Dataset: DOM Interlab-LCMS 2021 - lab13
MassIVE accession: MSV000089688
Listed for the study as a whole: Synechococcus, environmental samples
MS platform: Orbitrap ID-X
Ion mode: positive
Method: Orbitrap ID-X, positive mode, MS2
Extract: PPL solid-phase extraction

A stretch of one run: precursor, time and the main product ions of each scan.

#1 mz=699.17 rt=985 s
85.19   99
97.20   95
105.10   565
173.54   87
173.55   64
357.64   67
429.73   167
522.97   356
523.97   127
699.18   999

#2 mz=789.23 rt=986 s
173.54   486
227.18   69
272.62   50
365.82   49
365.95   60
519.09   57
703.15   66
721.18   999
722.18   870
749.24   298

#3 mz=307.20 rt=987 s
63.04   427
91.07   610
130.12   999
171.18   80
173.54   140
173.55   42
198.17   76
307.46   48

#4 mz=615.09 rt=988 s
89.15   909
133.22   895
173.54   81
173.55   198
177.29   285
217.14   134
415.67   999
416.67   197
614.87   78
615.09   495

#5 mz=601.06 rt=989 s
89.15   466
133.22   443
173.54   157
177.29   146
415.67   411
416.67   89
560.07   999
561.08   616
601.07   189

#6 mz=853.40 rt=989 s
146.85   101
183.32   226
227.18   155
251.49   129
313.58   596
314.59   204
353.62   297
354.62   152
592.09   920
593.09   999

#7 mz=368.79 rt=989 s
324.65   214
368.79   999

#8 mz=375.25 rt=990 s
63.04   86
91.07   999
122.99   64
130.12   262
159.12   171
173.54   225
173.55   125
239.14   205
261.15   91
307.20   75

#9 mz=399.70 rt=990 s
173.54   111
173.55   226
283.54   70
311.60   49
351.28   40
358.51   139
359.50   69
399.57   77
399.67   119
399.70   999

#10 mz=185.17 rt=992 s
61.99   93
117.09   519
118.10   632
121.08   248
140.13   939
141.14   999
144.12   552
173.54   66
182.20   66
185.17   101

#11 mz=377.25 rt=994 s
81.03   128
89.15   317
91.07   999
133.22   149
159.12   307
173.55   94
195.32   295
241.14   96
295.23   78
297.54   109

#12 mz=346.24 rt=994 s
63.04   99
91.07   999
130.12   267
146.85   44
146.85   49
146.86   41
173.54   61
188.11   45
201.36   48
237.14   119

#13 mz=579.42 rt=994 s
91.07   999
159.12   677
173.55   92
227.18   717
239.14   227
261.15   229
282.56   76
307.20   801
375.25   85
443.31   72

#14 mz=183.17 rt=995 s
59.99   304
101.06   281
114.08   168
119.09   999
129.09   44
142.12   866

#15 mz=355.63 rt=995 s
83.03   158
91.07   126
173.54   123
291.18   146
309.21   376
310.21   195
332.25   103
355.60   123
355.63   999
355.76   149

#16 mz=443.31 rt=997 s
91.07   999
159.12   334
173.54   114
217.11   41
227.18   260
239.14   164
261.15   145
307.20   233

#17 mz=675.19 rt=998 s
173.54   91
173.55   93
200.40   142
266.55   174
284.58   301
302.61   80
466.92   999
467.93   384
484.95   629
485.96   251

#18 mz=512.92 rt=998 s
89.15   819
91.07   491
133.22   819
159.12   201
173.54   270
177.29   237
227.18   157
309.20   279
327.53   999
328.53   198

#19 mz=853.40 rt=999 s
173.54   440
183.32   211
227.18   135
251.49   120
313.58   457
314.59   123
353.62   290
354.62   126
592.08   864
593.09   999

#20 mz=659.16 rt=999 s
89.15   739
91.07   270
133.22   999
177.29   287
227.18   150
239.14   159
307.20   320
459.74   538
460.74   145
659.16   390

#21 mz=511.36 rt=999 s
89.15   64
91.07   999
133.22   82
159.12   426
173.54   277
217.11   68
227.18   514
239.14   255
261.15   176
307.20   728

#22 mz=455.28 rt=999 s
91.07   999
130.12   140
133.22   64
159.12   140
173.54   92
227.18   64
239.14   195
239.39   101
261.15   118
307.20   149

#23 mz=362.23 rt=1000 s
71.53   42
91.07   999
108.23   43
159.12   433
173.54   72
173.55   145
185.07   200
227.18   302
253.13   53
362.59   42

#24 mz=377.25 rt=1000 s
81.03   165
89.15   270
91.07   999
130.12   89
133.22   148
159.12   264
173.54   598
195.32   331
241.14   175
263.15   121

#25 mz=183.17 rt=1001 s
59.99   218
114.08   107
119.09   485
142.12   999
155.14   109
183.19   92

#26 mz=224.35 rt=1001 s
93.16   291
114.08   999
142.10   546
155.14   214
156.13   241
160.13   199
165.22   188
178.13   190
201.17   205
224.35   462

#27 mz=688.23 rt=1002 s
84.13   327
89.15   348
126.18   296
133.22   453
144.21   999
338.60   460
350.62   361
503.80   347
670.21   813
671.21   531

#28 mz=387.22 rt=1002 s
63.04   57
91.07   999
130.12   215
146.85   83
146.85   51
173.54   74
239.14   68
278.19   76
325.65   68
387.62   123

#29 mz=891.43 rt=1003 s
173.54   999
236.83   93
263.50   83
313.58   288
393.65   119
403.87   80
440.43   80
632.12   237
666.19   125
667.20   175

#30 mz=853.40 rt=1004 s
173.54   320
183.32   262
251.49   150
279.51   82
313.58   506
314.59   128
353.62   225
354.62   130
592.09   754
593.09   999

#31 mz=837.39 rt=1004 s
173.55   289
263.50   165
313.58   999
314.59   350
337.61   420
338.61   188
539.82   136
540.83   97
576.07   211
577.08   270

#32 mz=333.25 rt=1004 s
135.02   138
153.05   147
165.22   279
197.08   533
207.08   161
220.12   146
251.11   148
269.14   999
287.17   179
292.18   411

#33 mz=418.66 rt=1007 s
71.16   178
101.16   206
111.15   294
129.18   362
147.21   227
149.17   440
173.54   256
183.28   154
201.31   999
401.61   652

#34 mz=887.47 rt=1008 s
173.54   999
237.60   70
313.58   314
314.59   102
454.42   79
594.10   163
595.11   175
600.05   80
715.92   79
830.09   84

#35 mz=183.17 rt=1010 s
59.99   214
101.06   42
114.08   180
119.09   511
132.11   60
142.12   999
155.14   169
183.19   73

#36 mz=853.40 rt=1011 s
173.54   165
183.32   171
263.50   158
313.58   999
314.59   525
337.61   434
539.83   236
576.08   187
593.09   400
594.09   215

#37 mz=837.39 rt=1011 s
95.18   87
263.50   128
313.58   999
314.59   337
337.61   331
338.61   156
539.82   150
540.83   93
576.07   254
577.08   250

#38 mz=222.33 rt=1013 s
58.12   377
112.08   312
113.08   600
119.17   298
141.10   298
153.15   355
159.13   306
178.30   345
182.17   597
222.33   999

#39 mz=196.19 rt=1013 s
73.01   331
91.04   213
114.08   999
132.10   168
155.14   217

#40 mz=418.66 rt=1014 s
71.16   156
101.16   145
111.15   242
129.18   417
147.21   212
149.17   422
173.54   243
183.28   221
201.31   999
401.61   634

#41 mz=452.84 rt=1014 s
89.15   676
91.07   198
133.22   445
145.27   91
155.22   128
163.29   137
173.54   93
177.29   93
239.39   999
371.53   624

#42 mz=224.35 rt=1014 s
93.16   318
114.08   999
132.11   357
142.10   280
155.14   913
160.13   349
179.17   285
183.17   688
201.17   230
224.35   501

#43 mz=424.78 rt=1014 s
89.15   518
133.22   420
151.25   68
173.55   80
195.32   192
239.39   999
343.47   91
357.50   408
407.74   67
424.62   277

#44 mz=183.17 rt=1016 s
59.99   212
73.01   47
95.15   44
114.08   224
119.09   505
132.11   90
142.12   999
155.14   226
183.17   44
183.19   70

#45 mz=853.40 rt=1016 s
173.54   138
173.55   112
183.32   277
251.49   185
279.51   84
313.58   440
314.59   190
353.62   269
592.09   768
593.09   999

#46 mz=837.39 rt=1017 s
173.54   194
245.47   102
263.50   149
313.58   999
314.59   359
337.61   401
338.61   170
539.82   139
576.08   270
577.08   303

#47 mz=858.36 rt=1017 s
173.54   502
313.58   77
319.54   295
320.54   116
357.50   84
393.65   179
632.12   999
633.12   999
722.80   81
858.36   247

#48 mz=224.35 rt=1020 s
93.16   259
114.08   999
132.11   378
142.10   311
155.14   873
160.13   340
179.17   232
183.17   661
201.17   209
224.35   432

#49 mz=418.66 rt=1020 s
71.16   197
111.15   344
129.18   341
147.21   220
149.17   438
173.55   194
183.28   247
201.31   999
329.49   157
401.61   628
